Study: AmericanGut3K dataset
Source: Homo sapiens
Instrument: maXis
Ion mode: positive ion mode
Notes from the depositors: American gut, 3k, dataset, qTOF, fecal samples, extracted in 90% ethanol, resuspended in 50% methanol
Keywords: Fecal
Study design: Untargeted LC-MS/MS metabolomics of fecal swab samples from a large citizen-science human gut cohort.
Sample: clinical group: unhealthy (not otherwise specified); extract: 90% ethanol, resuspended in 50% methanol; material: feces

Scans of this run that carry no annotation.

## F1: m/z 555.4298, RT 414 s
strong (>30%): 255.2321
medium (5-30%): 256.2349 537.4005 555.4308
weak (<5%): 89.0599 133.0852 177.1169 257.2400 538.4027 552.2688 553.3394

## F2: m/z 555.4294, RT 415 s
strong (>30%): 255.2314
medium (5-30%): 256.2352 537.4006 555.4301
weak (<5%): 89.0589 133.0854 177.1119 257.2396 538.4086 552.2730

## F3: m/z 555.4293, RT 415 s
strong (>30%): 255.2318
medium (5-30%): 256.2349 537.3996 538.4016 555.4296
weak (<5%): 89.0597 133.0860 177.1097 257.2379

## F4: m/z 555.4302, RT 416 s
strong (>30%): 255.2318
medium (5-30%): 256.2341 537.4006 555.4290
weak (<5%): 89.0603 133.0863 177.1122 257.2384 538.4042 539.4012

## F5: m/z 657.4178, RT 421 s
strong (>30%): 657.4206
medium (5-30%): 227.2027
weak (<5%): 89.0568 124.0889 225.1243 272.1239 274.2304 311.1899 369.3521 392.8349 407.3440 417.2943 431.2280 457.2569 488.3843 509.2982 559.2947 605.4822 637.4138 654.3947 655.2559 655.4758

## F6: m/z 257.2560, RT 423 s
strong (>30%): 88.0749 102.0900 116.1079 130.1177 158.1528 175.0630 176.0758 208.9412 240.2697

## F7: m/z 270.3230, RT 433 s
strong (>30%): 85.1026 141.1642

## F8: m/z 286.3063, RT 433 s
strong (>30%): 286.3094
medium (5-30%): 81.0709 83.0869 97.1002 107.0867 133.0985 146.0590 159.1173 163.1459 164.1439 175.0677 186.0702 187.0587 200.1277 203.1760 245.7445 267.1481 268.2991 279.8067

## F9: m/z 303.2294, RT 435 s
strong (>30%): 303.2260
medium (5-30%): 85.1017 107.0856 109.1008 112.0245 152.1402 162.0490 173.1288 190.1244 195.1699 205.1530 242.2595 253.8772 301.2110 301.2438

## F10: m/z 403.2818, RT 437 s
strong (>30%): 403.2815
weak (<5%): 83.0477 145.1040 198.0916 206.0923 227.2002 245.1452 257.0574 270.0152 279.1126 281.2526 288.2694 319.1881 325.2795 337.2028 364.1584 374.1606 384.3427 385.3387 387.3468 399.3684 401.2646

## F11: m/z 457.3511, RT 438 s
strong (>30%): 457.3452
medium (5-30%): 111.1131 158.1016 165.0889 191.1125 205.1276 211.1669 214.1715 277.2205 307.2662 316.2320 335.1662 368.3393 399.3240 413.3339 441.1186 441.3265 455.3014 455.3383
weak (<5%): 176.1098 203.1356 233.2244

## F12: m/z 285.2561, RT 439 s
strong (>30%): 83.0819 126.1384 161.1327 186.0508 203.1846 227.9016 237.0372 240.2301 240.2670 245.0816 245.2224 283.2646

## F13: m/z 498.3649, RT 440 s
strong (>30%): 283.2614
medium (5-30%): 89.0595 131.0721 217.1049 239.2298 283.2274 284.2657 496.3271
weak (<5%): 133.0854 171.1166 181.1271 199.1682 221.1406 285.2734 309.1667 333.1884 351.7443 370.7845 480.3940 492.3455 495.3994 496.5693

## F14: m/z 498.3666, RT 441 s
strong (>30%): 283.2620
medium (5-30%): 89.0609 133.0871 148.0622 188.1017 239.2399 284.2655 492.3346 495.5782
weak (<5%): 80.0564 85.0269 95.0845 100.1224 102.0554 123.0943 177.1062 285.2769 370.7401 373.2130 489.8513 495.5401 496.5758

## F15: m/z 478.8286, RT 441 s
strong (>30%): 283.2632
medium (5-30%): 81.0727 89.0588 133.0828 239.2358 284.2670 351.7245 478.8288
weak (<5%): 113.1115 134.0942 144.0775 177.0916 178.1195 199.0893 262.1111 265.1631 284.1507 351.2109 399.1989 417.2946 470.8148 477.2922

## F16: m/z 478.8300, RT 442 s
strong (>30%): 283.2618 284.2660
medium (5-30%): 89.0597 133.0857 239.2400 240.2395 270.0996 277.2176 347.1734 351.1988 470.8079
weak (<5%): 87.0454 107.0681 129.0943 173.0585 199.1205 222.1806 287.1577 304.2569 327.2964 377.2075 377.8725

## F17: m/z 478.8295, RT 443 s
strong (>30%): 283.2622
medium (5-30%): 95.0894 124.0808 133.0824 177.0249 188.1070 191.1745 221.1418 239.2374 267.1494 284.2633 351.2043 433.3774 445.3465 470.3199 471.3219 476.4189 477.3244
weak (<5%): 107.0678 166.0913 252.0883 312.2969

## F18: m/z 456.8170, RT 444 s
strong (>30%): 283.2630 284.2683
medium (5-30%): 89.0610 95.0844 133.0850 137.1364 155.0653 173.0676 177.1118 183.1049 189.1579 197.0907 203.1394 216.9493 239.2433 240.2372 284.2107 288.2607 360.2883 391.3307 394.3419 454.4093

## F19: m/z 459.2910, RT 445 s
strong (>30%): 283.2633 459.2928
medium (5-30%): 81.0709 89.0595 149.0620 151.1447 153.0851 165.0895 177.1095 196.0938 199.1676 221.1373 263.2845 266.1532 284.2596 377.2668 378.0577 437.4475 456.2829 456.3577 456.8658 457.3366

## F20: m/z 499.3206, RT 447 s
strong (>30%): 499.3198
medium (5-30%): 87.0441 89.0594 117.0876 123.1069 130.0626 133.0919 139.1401 205.1921 210.1143 257.2280 259.2112 283.2393 399.2310 496.3258 496.5802 497.1598 497.2306 497.3464
weak (<5%): 172.1163 309.2787 495.8088

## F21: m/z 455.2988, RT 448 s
strong (>30%): 116.9902 160.0982 216.1502 283.2664 335.2972 387.1940 437.2555 437.3735 438.3356 453.2306

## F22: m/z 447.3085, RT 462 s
strong (>30%): 447.3059
medium (5-30%): 90.0907 123.0816 124.0358 139.0704 163.1133 165.0852 166.0832 175.1584 183.1724 191.1784 201.1202 213.1260 217.1245 221.1300 243.1676 283.2589 305.1501 371.1596 427.3648 429.3394 445.3181

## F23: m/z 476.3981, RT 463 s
strong (>30%): 309.2775
medium (5-30%): 220.9009 310.2839 420.2285 459.3596 474.3470
weak (<5%): 87.0414 95.0848 143.1086 153.0081 170.9736 177.1158 195.1235 215.1043 216.1820 223.1257 254.2887 306.1338 307.1004 310.2366 417.2652 460.3719

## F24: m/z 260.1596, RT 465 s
strong (>30%): 154.0822 175.0612
medium (5-30%): 91.0510 147.0639 159.0639 171.1166 188.0684 189.0750 190.0769 258.2692

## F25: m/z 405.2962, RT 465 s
strong (>30%): 405.2946
medium (5-30%): 83.0133 149.1337 150.9812 155.1043 179.1732 232.0398 239.2363 255.0593 266.0829 283.2692 347.1603 362.2349 386.1491 403.2145 403.2751 403.3290 403.3643
weak (<5%): 243.2118 360.3117 363.1696 385.3221

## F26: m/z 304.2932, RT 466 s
strong (>30%): 80.0517 83.0834 109.0617 113.0604 122.1037 189.0447 220.8648 241.0922 249.1672

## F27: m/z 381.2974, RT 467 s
strong (>30%): 95.0820 129.0459 140.9585 161.0945 189.1115 231.0965 327.0463 327.3048 335.2766 336.1418 339.1596 347.2932 352.9538 363.3127 365.3539 370.2747 379.3127

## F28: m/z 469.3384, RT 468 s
strong (>30%): 187.0366 466.5398 467.5401 469.3314
medium (5-30%): 119.0871 121.1008 122.0755 146.0595 156.1407 183.1813 196.9569 205.1068 208.0661 246.9727 274.9066 286.8096 347.2280 421.7626 466.0038 466.8347 467.3111 467.3794

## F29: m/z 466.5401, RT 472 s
strong (>30%): 466.5353
medium (5-30%): 87.0443 109.1008 145.1015 147.1174 151.1107 169.1553 205.1124 227.2045 255.2322 297.2701 301.0651 313.2743 356.1837 367.4550 368.1988 434.3242 447.3518 463.3649 464.2530 464.2902 464.3943

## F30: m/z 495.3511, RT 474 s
strong (>30%): 311.2932
medium (5-30%): 89.0595 133.0846 171.1329 177.1125 312.2975 313.3029
weak (<5%): 81.9359 109.1019 134.0910 144.0714 199.1676 213.0725 214.1508 221.1341 259.8607 265.1605 267.2729 283.1792 439.3828 446.4175 448.9020
